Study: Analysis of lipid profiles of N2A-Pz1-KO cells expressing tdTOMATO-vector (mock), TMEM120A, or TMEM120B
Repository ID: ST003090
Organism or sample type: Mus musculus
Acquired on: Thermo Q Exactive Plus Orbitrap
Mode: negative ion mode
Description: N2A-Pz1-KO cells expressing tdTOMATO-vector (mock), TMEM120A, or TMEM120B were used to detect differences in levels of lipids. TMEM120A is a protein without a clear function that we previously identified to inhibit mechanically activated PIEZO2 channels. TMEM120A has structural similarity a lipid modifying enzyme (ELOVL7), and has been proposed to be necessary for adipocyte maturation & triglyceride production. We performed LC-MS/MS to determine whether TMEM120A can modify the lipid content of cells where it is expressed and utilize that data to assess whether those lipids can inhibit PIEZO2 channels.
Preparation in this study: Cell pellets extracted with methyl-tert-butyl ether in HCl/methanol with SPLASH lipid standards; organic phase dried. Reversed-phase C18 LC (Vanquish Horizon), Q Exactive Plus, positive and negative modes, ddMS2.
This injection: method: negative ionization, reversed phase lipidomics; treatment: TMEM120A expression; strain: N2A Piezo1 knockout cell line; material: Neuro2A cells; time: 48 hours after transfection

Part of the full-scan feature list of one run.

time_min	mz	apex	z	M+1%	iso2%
12.99	628.571	9.5e4	-	-	-
12.99	693.455	7.1e4	-	-	-
12.99	479.374	7.1e4	-	-	-
12.99	233.082	6.9e4	-	-	-
12.99	697.482	6.6e4	-	-	-
12.99	949.587	6.1e4	-	-	-
12.99	860.612	5.1e4	-	-	-
13.00	366.346	2.3e5	-	-	-
13.00	710.478	1.6e5	-	-	-
13.00	687.481	1.5e5	-	-	-
13.00	747.941	1.4e5	2	77	-
13.00	860.546	1.3e5	-	-	-
13.00	479.322	9.9e4	-	-	-
13.00	1135.711	9.5e4	-	-	-
13.00	959.529	8.5e4	2	102	-
13.00	650.474	7.6e4	-	-	-
13.00	357.301	7.3e4	-	-	-
13.00	318.904	5.1e4	-	-	-
13.00	683.444	4.9e4	-	-	-
13.00	757.642	4.7e4	-	-	-
13.00	750.323	4.7e4	-	-	-
13.01	899.567	1.8e5	1	68	-
13.01	429.376	1.3e5	-	-	-
13.01	849.579	8.5e4	-	-	-
13.01	761.451	7.3e4	2	67	-
13.01	770.536	7.1e4	-	-	-
13.01	811.474	5.8e4	-	-	-
13.01	313.164	4.8e4	-	-	-
13.02	858.530	4.0e5	-	-	-
13.02	409.311	1.4e5	-	-	-
13.02	692.452	1.3e5	-	-	-
13.02	736.478	1.1e5	-	-	-
13.02	796.513	6.9e4	-	-	-
13.02	940.533	6.5e4	1	53	-
13.02	487.360	6.5e4	-	-	-
13.02	937.583	6.3e4	-	-	-
13.02	497.167	5.8e4	-	-	-
13.02	393.268	5.7e4	-	-	-
13.02	351.221	5.6e4	-	-	-
13.02	933.287	5.0e4	-	-	-
13.02	419.314	2.8e5	-	-	-
13.02	775.535	2.4e5	-	-	-
13.02	755.487	1.2e5	1	48	-
13.02	292.025	1.0e5	-	-	-
13.02	711.481	8.8e4	-	-	-
13.02	622.405	7.5e4	-	-	-
13.02	316.254	7.4e4	-	-	-
13.03	686.478	3.4e5	-	-	-
13.03	1013.866	1.3e5	1	62	-
13.03	705.488	5.4e4	-	-	-
13.03	211.134	5.3e4	-	-	-
13.03	688.484	5.2e4	-	-	-
13.04	443.335	3.5e5	1	26	-
13.04	895.573	2.1e5	1	51	-
13.04	764.560	2.1e5	-	-	-
13.04	708.528	1.1e5	-	-	-
13.04	449.361	6.8e4	-	-	-
13.04	492.889	6.5e4	-	-	-
13.04	471.367	6.3e4	-	-	-
13.04	919.555	5.6e4	-	-	-
13.04	737.481	5.6e4	-	-	-
13.05	823.599	4.0e5	-	-	-
13.05	621.402	1.6e5	-	-	-
13.05	398.332	1.1e5	1	38	99
13.05	985.835	1.0e5	1	54	-
13.05	433.299	1.0e5	-	-	-
13.05	832.325	9.1e4	-	-	-
13.05	883.571	8.9e4	-	-	-
13.05	373.288	8.0e4	-	-	-
13.05	472.386	7.4e4	-	-	-
13.05	819.541	7.3e4	-	-	-
13.05	858.555	6.1e4	1	82	-
13.05	649.614	6.0e4	-	-	-
13.05	201.113	5.6e4	-	-	-
13.05	383.316	5.6e4	-	-	-
13.05	443.342	5.5e4	-	-	-
13.05	957.572	5.3e4	-	-	-
13.06	708.447	1.6e5	-	-	-
13.06	668.656	1.6e5	1	46	-
13.06	675.489	1.6e5	-	-	-
13.06	579.535	1.3e5	-	-	-
13.06	239.129	1.1e5	-	-	-
13.06	688.538	9.5e4	-	-	-
13.06	410.314	6.9e4	-	-	-
13.06	749.574	4.9e4	-	-	-
13.07	925.590	2.0e5	1	43	-
13.07	760.949	8.5e4	-	-	-
13.07	829.570	8.0e4	-	-	-
13.07	757.541	6.3e4	-	-	-
13.08	970.576	2.8e5	-	-	-
13.08	442.339	1.7e5	-	-	-
13.08	739.534	1.2e5	-	-	-
13.08	717.489	7.2e4	-	-	-
13.08	420.317	7.1e4	-	-	-
13.08	953.578	6.7e4	-	-	-
13.08	905.602	6.5e4	-	-	-
13.08	720.519	5.1e4	-	-	-
13.08	528.426	4.8e4	-	-	-
13.09	459.348	5.7e4	-	-	-
13.09	812.663	4.9e4	-	-	-
